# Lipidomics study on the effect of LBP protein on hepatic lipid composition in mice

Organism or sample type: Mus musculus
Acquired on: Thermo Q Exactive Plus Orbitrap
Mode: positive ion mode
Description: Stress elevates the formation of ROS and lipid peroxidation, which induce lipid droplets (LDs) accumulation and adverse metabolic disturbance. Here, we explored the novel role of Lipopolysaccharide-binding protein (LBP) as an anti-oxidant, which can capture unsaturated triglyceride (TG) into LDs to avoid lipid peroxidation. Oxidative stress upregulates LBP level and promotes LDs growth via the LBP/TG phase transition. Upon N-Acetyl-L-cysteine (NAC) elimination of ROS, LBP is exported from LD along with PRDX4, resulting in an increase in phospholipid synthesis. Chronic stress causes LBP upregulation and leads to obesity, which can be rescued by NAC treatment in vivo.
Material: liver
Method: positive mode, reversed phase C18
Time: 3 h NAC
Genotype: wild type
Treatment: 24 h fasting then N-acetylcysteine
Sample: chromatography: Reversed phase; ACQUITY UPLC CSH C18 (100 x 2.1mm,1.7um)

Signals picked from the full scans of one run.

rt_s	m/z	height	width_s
967	911.7866	6.1e6	20
967	1018.8786	5.2e6	7
967	237.1961	2.6e6	7
967	237.4470	1.8e6	8
967	625.5179	1.4e6	11
967	604.5377	1.0e6	7
968	224.1887	8.3e6	5
968	230.9431	6.7e6	5
968	224.4395	5.2e6	5
968	964.8255	4.5e6	5
968	230.6997	4.3e6	7
968	923.6771	4.0e6	3
968	963.8112	4.0e6	5
968	923.8943	3.2e6	5
968	943.7123	3.1e6	6
968	230.9505	2.9e6	5
968	852.7965	2.7e6	6
968	905.7575	2.2e6	6
968	623.5030	1.8e6	5
968	989.8274	1.3e6	7
968	649.5180	1.1e6	6
968	578.5201	8.7e5	10
969	998.8146	9.6e6	8
969	1351.3702	8.5e6	5
969	864.7993	4.7e6	5
969	301.2266	3.6e6	6
969	521.4555	1.8e6	5
970	934.7832	9.2e6	6
970	960.7983	4.3e6	5
970	1500.0672	2.2e6	7
970	1475.0569	1.5e6	10
970	383.3297	9.1e5	11
972	825.6925	9.7e6	4
972	547.4706	9.4e6	6
972	205.1813	8.1e6	4
972	523.4711	6.0e6	4
972	205.4322	4.4e6	4
972	861.7632	4.1e6	4
972	573.4861	8.6e6	5
972	211.9358	8.2e6	4
972	1676.4727	7.1e6	4
972	549.4867	6.4e6	6
972	211.6915	5.3e6	4
972	887.7789	5.1e6	6
972	888.7955	4.6e6	7
972	211.9422	3.2e6	4
972	313.2727	9.7e5	9
973	1701.4869	5.0e6	3
973	893.6986	3.9e6	13
973	269.2261	1.9e6	8
975	301.2316	2.9e6	5
976	899.8903	9.3e6	7
976	224.9504	7.4e6	7
976	899.7017	6.3e6	5
976	218.9419	1.6e6	4
977	881.7559	8.9e6	5
977	899.8695	8.7e6	4
977	939.8101	4.9e6	11
977	920.7168	2.2e6	16
978	1779.5298	2.6e6	5
978	846.8015	2.1e6	6
978	1758.4714	1.7e6	9
978	210.1332	1.7e6	13
979	927.7382	8.1e6	5
979	992.8625	5.9e6	4
979	230.6926	5.3e6	8
979	230.9435	3.1e6	4
979	902.7254	2.1e6	4
980	1090.8769	4.6e6	7
980	966.8444	4.2e6	4
980	274.2733	2.8e6	137
980	921.7714	2.0e6	14
980	237.4477	1.5e6	6
981	808.7376	8.6e6	5
981	955.8474	5.1e6	17
981	953.7570	4.3e6	7
981	1032.8926	3.6e6	6
981	237.1967	2.1e6	6
982	1426.3874	8.5e6	4
982	1424.3886	5.5e6	6
982	1018.8787	3.0e6	6
982	919.7118	3.0e6	19
982	1448.0362	1.4e6	6
983	931.8472	5.4e6	6
983	918.8451	3.9e6	7
983	1467.0029	2.8e6	13
983	1473.0443	2.2e6	12
983	764.5727	1.9e6	11
985	945.8632	4.8e6	7
985	865.7241	2.5e6	6
985	215.1893	1.8e6	5
986	1034.9087	7.5e6	8
986	955.7706	6.7e6	10
986	1020.8943	6.3e6	7
986	237.7004	2.9e6	8
986	1001.8339	2.8e6	21
986	237.9513	1.8e6	8
986	237.7075	1.1e6	8
986	358.3670	1.0e6	9
986	1447.0311	1.0e6	10
986	237.9582	9.3e5	7
987	965.8262	3.0e6	9
987	891.7385	2.7e6	7
987	221.6933	1.8e6	7
987	1026.8473	1.5e6	9
987	221.9443	1.1e6	6
987	812.6535	6.9e5	7
988	231.1966	6.9e6	8
988	940.8282	5.8e6	7
988	231.4474	4.8e6	7
988	625.5185	2.4e6	5
988	945.7283	2.1e6	8
988	651.5349	1.4e6	4
988	1495.0302	9.2e5	7
989	1470.0197	2.3e6	14
989	1004.8599	2.1e6	10
989	634.5403	1.1e6	7
990	1002.8448	4.1e6	7
990	963.8174	2.7e6	7
990	962.8153	2.6e6	14
990	891.8138	1.5e6	10
991	880.8264	6.6e6	3
991	864.8000	2.1e6	4
991	313.2730	9.7e5	8
992	1679.5038	9.6e6	5
993	212.4395	7.4e6	8
993	895.7119	2.8e6	14
994	212.1952	9.2e6	6
994	857.7589	6.5e6	6
994	301.2237	6.1e6	14
994	212.4459	5.5e6	6
994	896.7169	3.3e6	9
995	858.7617	6.1e6	6
995	301.2323	2.7e6	19
995	210.1331	2.2e6	16
997	225.4540	7.1e6	7
997	883.7707	6.0e6	9
997	210.0789	2.0e6	9
998	1783.5671	4.0e6	5
998	1066.8790	2.1e6	5
998	1763.5126	1.7e6	5
999	599.5027	4.5e6	5
999	921.7272	2.6e6	9
999	627.5353	1.6e6	6
1000	897.7723	5.2e6	5
1000	923.7867	3.4e6	13
1000	1737.4939	2.6e6	9
1000	1092.8956	2.4e6	5
1000	871.7562	2.1e6	9
1000	820.7380	1.6e6	10
1000	929.7548	1.3e6	10
1001	1002.8473	2.2e6	6
1001	664.4559	1.6e6	28
1002	996.8934	5.0e6	12
1002	563.5016	1.7e6	7
1002	765.5761	1.1e6	9
1003	231.7002	2.7e6	13
1003	832.7737	1.6e6	7
1003	893.8299	1.4e6	8
1003	589.5185	1.4e6	6
1003	313.2729	9.3e5	11
1004	867.7400	5.3e6	6
1004	215.6930	1.8e6	7
1004	238.4555	9.9e5	7
1004	821.7419	8.9e5	7
1005	893.7544	8.0e6	6
1005	858.7897	6.1e6	5
1005	919.7707	3.2e6	5
1005	222.1966	3.1e6	6
1005	886.8557	3.0e6	5
1005	222.4476	1.6e6	7
1005	983.8015	1.3e6	5
1005	228.7008	1.2e6	4
1005	215.9443	1.1e6	4
1005	217.1066	7.7e5	9
1006	942.8445	8.1e6	8
1006	1036.9246	5.1e6	8
1006	958.7926	4.0e6	7
1006	957.7863	3.9e6	8
1006	1022.9098	3.0e6	8
1006	912.8717	2.6e6	3
1006	238.2045	1.9e6	7
1006	764.5718	1.6e6	11
1006	636.5553	7.3e5	7
1006	806.5673	6.7e5	5
1008	1010.9103	8.6e6	12
1008	931.7704	7.5e6	10
1008	934.8185	5.1e6	4
1008	997.8982	4.5e6	12
1008	1004.8621	3.7e6	7
1008	231.9512	1.9e6	13
1008	1467.0022	1.7e6	12
1008	968.8565	1.6e6	8
1009	965.8332	2.7e6	5
1009	964.8293	2.6e6	6
1011	855.7371	7.2e6	6
1012	212.6990	9.2e6	6
1012	219.4539	8.5e6	9
1012	1658.5241	8.0e6	4
1012	212.9433	7.8e6	5
1012	212.9497	5.0e6	8
1012	859.7727	3.8e6	4
1012	549.4857	2.3e6	7
1013	629.5496	4.0e6	8
1014	225.9579	6.2e6	8
1014	301.2233	5.4e6	8
1014	876.6696	4.9e6	8
1014	1787.5950	3.5e6	8
1014	232.2041	3.3e6	8
1014	778.7636	2.7e6	4
1014	232.2108	2.1e6	8
1015	910.8185	6.7e6	5
1016	884.8034	7.1e6	6
1016	897.7285	2.7e6	19
1016	1004.8607	1.8e6	5
1017	832.7729	8.1e6	3
1017	858.7898	7.8e6	5
1017	978.8449	7.0e6	6
1017	1012.9270	4.9e6	10
1017	933.7841	3.1e6	10
1017	998.9078	2.7e6	9
1017	895.8498	2.1e6	20
1017	1767.5381	1.9e6	6
1019	1024.9225	9.3e5	7
1020	894.8434	3.7e6	15
1020	591.5336	3.3e6	3
1020	869.7564	2.6e6	7
1020	222.7007	1.9e6	6
1020	216.1974	1.8e6	4
1020	1038.9396	1.5e6	8
1020	617.5497	1.4e6	6
1020	222.9515	1.3e6	6
1020	1724.5666	1.2e6	5
1020	1025.9302	1.1e6	7
1020	222.7072	8.3e5	6
1021	1006.8763	3.0e6	9
1021	561.5237	1.8e6	4
1021	587.5388	1.7e6	3
1021	563.5386	1.4e6	4
1021	950.8149	1.3e6	10
1021	229.2046	9.8e5	4
1021	839.7446	8.0e5	5
1023	968.8604	3.1e6	6
1023	822.7520	2.4e6	28
1023	599.5027	1.8e6	70
1023	217.1067	8.5e5	8
1023	750.5583	8.5e5	9
1024	886.8202	5.4e6	8
1024	895.7708	3.4e6	8
1024	921.7816	2.7e6	8
1024	1471.0261	1.0e6	8
1024	914.8897	8.9e5	5
1024	765.5755	8.8e5	9
1024	300.1438	7.2e5	9
1025	936.8349	7.3e6	5
1025	911.8258	4.7e6	6
1025	391.2832	1.4e6	8
1025	680.4789	1.2e6	6
1025	779.7674	8.4e5	7
1026	935.8014	7.9e6	3
1026	1000.9259	4.8e6	15
1027	1014.9432	6.5e6	8
1027	631.5658	5.7e6	4
1027	232.7080	3.1e6	8
1027	1791.6288	2.5e6	8
1027	232.9590	2.1e6	7
1027	925.7571	1.9e6	9
1027	232.7151	1.7e6	9
1027	1738.5832	1.2e6	9
1028	219.9511	9.5e6	5
1028	226.4549	6.6e6	5
1028	219.9581	5.8e6	5
1028	226.2113	5.8e6	5
1028	226.4621	4.1e6	5
1028	905.7488	3.2e6	3
1028	806.5672	3.1e6	9
1028	758.5689	2.6e6	9
1028	857.7528	2.2e6	11
1028	965.9197	2.1e6	8
1028	232.9657	1.1e6	7
1028	1026.9389	8.9e5	11
1028	302.3046	8.6e5	18
1029	1713.5821	9.1e6	4
1029	936.8890	9.0e6	7
1029	922.8775	7.0e6	7
1029	301.2277	5.2e6	9
1029	604.5382	4.3e6	7
1029	213.1967	3.7e6	4
1029	213.4478	2.2e6	4
1029	1770.5658	2.0e6	9
1029	900.7488	1.7e6	14
1029	213.2029	1.4e6	6
1029	786.5994	1.3e6	9
1029	810.6002	1.0e6	14
1030	878.8937	8.8e6	8
1030	910.7864	6.7e6	8
1030	990.9326	5.6e6	9
1030	905.9143	4.3e6	7
1030	1744.5454	2.0e6	9
1030	1472.0345	9.8e5	16
1032	912.8363	4.4e6	6
1032	938.8498	3.4e6	11
1032	358.3671	1.3e6	30
1033	860.8052	9.7e6	5
1033	887.8237	3.4e6	5
1033	1007.8811	1.6e6	5
1033	1032.8913	8.0e5	6
1033	961.8142	7.9e5	6
1033	1040.9551	7.5e5	8
1034	1008.8937	3.3e6	8
1034	899.7421	2.0e6	16
1034	830.7940	1.8e6	3
1034	1154.0134	1.5e6	12
1034	600.5067	8.4e5	30
1034	901.7527	5.6e5	8
1034	290.2683	5.5e5	7
1035	1179.0238	1.3e6	12
1035	826.7734	4.9e5	17
1036	970.8777	7.2e6	8
1036	563.5386	6.5e6	5
1036	537.5232	4.3e6	5
1036	589.5551	2.5e6	6
1036	845.7953	1.2e6	5
1036	1034.9097	1.0e6	16
1036	867.7768	9.2e5	6
1036	223.2045	6.9e5	5
1036	229.7085	5.5e5	5
1036	275.2769	4.8e5	22
1036	280.2629	4.4e5	21
1037	888.8362	9.4e6	6
1037	810.7895	8.1e6	5
1037	950.8165	1.6e6	32
1037	996.8953	1.3e6	6
1037	823.7555	1.1e6	17
1037	1471.0282	1.1e6	29
1037	953.8320	7.5e5	8
1037	662.5720	6.0e5	20
1039	990.8830	7.2e5	5
1039	768.5524	6.5e5	64
1040	964.8660	2.1e6	6
1040	1153.0077	1.7e6	12
1040	1468.0053	1.5e6	66
1040	1126.9909	1.5e6	11
1040	764.5225	6.1e5	26
1040	845.7423	4.1e5	5
1041	806.7953	2.5e6	5
1041	963.8338	1.1e6	7
1041	793.5561	7.4e5	24
1041	835.6012	5.9e5	21
1043	1016.9568	7.7e6	5
1043	1002.9416	5.6e6	5
1043	937.8162	3.2e6	7
1043	226.7153	3.1e6	5
1043	1042.9722	2.7e6	5
1043	633.5809	2.5e6	5
1043	233.2121	2.0e6	6
1043	226.9660	2.0e6	4
1043	1028.9546	1.8e6	6
1043	1102.9938	1.3e6	13
1043	233.4630	1.3e6	5
1043	220.2108	1.3e6	6
1043	1767.6248	1.1e6	6
1043	631.5655	1.0e6	5
1043	1069.9926	9.2e5	6
1043	989.8490	7.4e5	6
1043	239.7165	6.9e5	6
1043	1773.5840	6.6e5	9
1043	602.5222	6.2e5	29
1043	239.9673	5.1e5	7
1043	681.4832	4.8e5	17
1043	246.2425	4.7e5	11
1043	267.1950	3.9e5	14
1044	950.9076	9.4e6	5
1044	911.7991	6.8e6	5
1044	607.5654	5.6e6	5
1044	226.7083	5.4e6	5
1044	885.7842	4.0e6	8
1044	606.5529	3.8e6	6
1044	220.2043	3.4e6	5
1044	226.9590	3.2e6	5
1044	1010.9081	2.7e6	10
1044	220.4553	1.9e6	4
1044	927.7744	1.6e6	6
1044	938.8967	1.1e6	5
1044	1742.6108	1.0e6	8
1044	300.1439	6.1e5	12
1044	898.7325	5.9e5	55
1044	901.7599	5.4e5	5
1044	1747.5682	4.4e5	6
1045	1129.0091	2.7e6	13
1045	1155.0244	2.7e6	11
1045	1181.0375	1.4e6	11
1045	286.2369	4.4e5	209
1046	862.8215	8.0e6	5
1046	940.8668	3.0e6	10
1046	369.3508	1.9e6	6
1046	966.8842	1.7e6	5
1046	301.2298	1.1e6	9
1046	1451.9881	5.9e5	21
1046	549.4870	3.6e5	22
